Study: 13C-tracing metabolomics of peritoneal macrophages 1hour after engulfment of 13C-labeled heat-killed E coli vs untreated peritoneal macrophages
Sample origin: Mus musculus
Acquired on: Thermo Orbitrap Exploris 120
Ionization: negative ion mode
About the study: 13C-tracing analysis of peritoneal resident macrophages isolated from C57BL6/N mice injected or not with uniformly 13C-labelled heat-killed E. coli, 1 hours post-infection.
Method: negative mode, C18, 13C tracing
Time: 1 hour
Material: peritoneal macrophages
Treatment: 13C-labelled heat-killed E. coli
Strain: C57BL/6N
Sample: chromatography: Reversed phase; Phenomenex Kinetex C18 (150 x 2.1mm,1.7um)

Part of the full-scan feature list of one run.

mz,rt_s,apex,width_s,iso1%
91.394,144,8.6e5,2,-
287.114,144,2.2e5,18,-
118.016,144,2.1e5,15,-
91.505,144,2.0e5,2,-
381.260,144,1.9e5,7,-
328.184,144,1.9e5,22,-
444.245,144,5.3e5,28,-
342.178,144,4.6e5,9,-
805.503,144,3.4e5,6,-
288.779,144,2.2e5,5,-
194.049,144,2.1e5,4,-
315.145,144,1.5e5,2,-
339.207,144,1.4e5,3,-
720.496,144,5.9e5,5,-
673.563,144,4.8e5,1,61
427.182,144,2.7e5,7,-
93.021,144,2.4e5,35,-
748.569,144,2.2e5,2,-
775.513,144,1.7e5,2,-
261.985,144,1.6e5,2,-
571.513,144,1.4e5,2,-
82.834,144,7.4e5,2,-
761.558,144,4.5e5,4,-
769.559,144,3.1e5,6,-
777.564,144,2.6e5,5,-
82.946,144,2.6e5,1,-
803.581,144,2.3e5,6,-
525.201,144,2.0e5,6,-
325.180,144,1.6e5,2,-
699.516,144,1.4e5,4,-
361.187,145,6.5e5,2,-
301.166,145,6.1e5,2,-
425.328,145,3.1e5,2,-
337.143,145,2.9e5,1,-
754.503,145,2.9e5,5,-
605.406,145,2.7e5,2,-
868.607,145,1.7e5,5,-
820.601,145,1.3e5,2,-
73.029,145,1.2e5,2,-
807.500,145,4.7e5,2,46
143.902,145,2.5e5,8,-
853.570,145,2.1e5,2,-
227.015,145,2.0e5,23,-
83.050,145,1.6e5,2,-
378.294,145,1.6e5,4,-
148.953,145,1.1e5,3,-
97.328,145,4.8e5,2,-
173.082,145,1.8e5,5,-
611.329,145,1.7e5,7,-
227.129,145,1.4e5,4,-
744.556,145,8.1e5,26,-
768.555,145,5.8e5,9,-
371.317,145,3.8e5,1,-
627.539,145,3.0e5,1,-
764.556,145,2.7e5,11,-
269.249,145,2.5e5,2,-
743.488,145,2.5e5,3,-
221.082,145,2.1e5,20,-
352.205,145,1.6e5,3,-
654.461,145,1.4e5,1,-
536.406,146,2.4e5,6,-
725.533,146,2.1e5,5,-
722.485,146,1.5e5,4,-
786.508,146,8.3e5,2,51
79.957,146,2.7e5,4,-
729.564,146,1.9e5,7,-
736.529,146,1.8e5,4,-
804.577,146,1.7e5,13,-
275.114,146,1.5e5,3,-
203.093,146,1.4e5,5,-
127.076,146,1.3e5,3,-
201.957,146,1.2e5,2,-
97.579,146,1.2e5,5,-
809.534,146,5.8e5,2,-
734.476,146,3.4e5,2,-
426.187,146,2.6e5,4,-
389.273,146,2.4e5,2,-
921.459,146,2.0e5,1,-
98.025,146,1.5e5,2,-
842.980,146,1.4e5,2,-
795.553,146,1.3e5,2,-
85.948,147,5.8e5,1,-
192.881,147,4.5e5,2,-
871.442,147,3.9e5,1,59
721.481,147,2.9e5,14,-
86.394,147,2.6e5,1,-
789.579,147,2.3e5,1,-
91.505,147,2.3e5,1,-
392.284,147,3.2e5,20,-
401.141,147,2.7e5,8,-
341.270,147,2.3e5,2,-
846.623,147,2.1e5,8,-
760.492,147,2.1e5,5,-
261.985,147,1.7e5,8,-
200.986,147,1.4e5,4,-
389.325,147,9.3e5,5,-
269.212,147,8.9e5,2,-
893.555,147,3.6e5,2,72
377.299,147,3.1e5,14,-
601.523,147,2.2e5,2,-
279.164,147,2.0e5,12,-
325.275,147,1.6e5,2,-
814.559,147,1.6e5,4,-
867.539,147,3.9e5,2,64
299.202,147,3.8e5,2,-
267.144,147,2.5e5,25,-
217.108,147,2.1e5,11,-
119.976,147,2.0e5,8,-
325.179,147,1.8e5,4,-
95.952,147,1.8e5,3,-
390.295,147,1.6e5,10,-
403.325,147,1.3e5,4,-
140.986,147,1.3e5,7,-
283.119,147,1.1e5,2,-
225.186,148,7.5e5,2,-
555.482,148,2.5e5,2,-
241.108,148,2.0e5,10,-
99.045,148,2.0e5,5,-
417.268,148,1.8e5,8,-
794.544,148,1.5e5,3,-
337.206,148,1.0e5,2,-
769.502,148,5.2e5,3,43
97.328,148,4.7e5,3,-
95.504,148,2.8e5,2,-
79.957,148,2.8e5,3,-
450.297,148,1.9e5,5,-
255.197,148,1.8e5,6,-
451.292,148,1.7e5,4,-
677.449,148,1.4e5,2,-
561.438,148,1.4e5,4,-
671.466,148,1.2e5,2,-
129.056,148,9.8e5,24,-
445.239,148,8.3e5,26,-
789.509,148,5.7e5,4,-
776.558,148,3.0e5,9,-
781.503,148,2.5e5,7,-
684.461,148,2.0e5,2,-
443.259,148,2.0e5,6,-
769.538,148,1.5e5,2,-
187.134,148,1.2e5,3,-
343.177,148,1.1e5,3,-
71.014,148,2.9e5,9,-
793.558,148,2.9e5,9,-
367.269,148,2.8e5,9,-
763.511,148,2.5e5,3,-
252.073,148,2.0e5,3,-
389.342,148,1.5e5,5,-
185.155,148,1.5e5,2,-
489.362,148,1.4e5,11,-
227.202,149,8.5e5,2,-
389.286,149,3.8e5,4,-
451.325,149,2.0e5,11,-
331.140,149,1.9e5,5,-
411.348,149,1.6e5,2,-
98.025,149,1.6e5,2,-
475.382,149,1.1e5,2,-
557.497,149,4.1e5,1,-
116.931,149,3.6e5,5,-
242.176,149,2.1e5,7,-
215.056,149,2.0e5,3,-
501.398,149,1.9e5,11,-
313.239,149,1.9e5,8,-
767.576,149,1.4e5,2,-
236.092,149,1.2e5,3,-
792.555,149,4.8e5,15,-
544.485,149,3.1e5,2,-
793.503,149,2.7e5,3,62
229.108,149,2.4e5,15,-
539.326,149,2.0e5,6,-
227.129,149,1.7e5,3,-
743.488,149,1.7e5,1,-
155.071,149,1.7e5,10,-
481.302,149,1.4e5,2,-
819.496,149,1.3e5,6,-
88.615,149,9.9e5,2,-
762.507,149,5.2e5,3,-
97.328,149,5.1e5,10,-
807.519,149,4.9e5,5,42
613.560,149,4.6e5,9,43
88.727,149,4.5e5,2,-
788.524,149,4.5e5,4,38
755.654,149,3.5e5,10,-
366.218,149,3.3e5,2,-
389.335,149,2.8e5,7,-
426.188,149,2.7e5,7,-
446.242,149,2.4e5,21,-
615.361,149,2.4e5,22,-
487.419,149,2.0e5,8,-
389.273,149,1.8e5,11,-
369.267,149,1.6e5,3,-
405.286,149,1.4e5,5,-
269.249,149,1.3e5,2,-
871.534,150,1.0e6,2,55
297.280,150,2.5e5,3,-
371.317,150,2.0e5,2,-
173.118,150,1.5e5,5,-
183.066,150,1.4e5,2,-
467.232,150,1.4e5,4,-
460.354,150,1.3e5,2,-
301.217,150,6.6e5,2,-
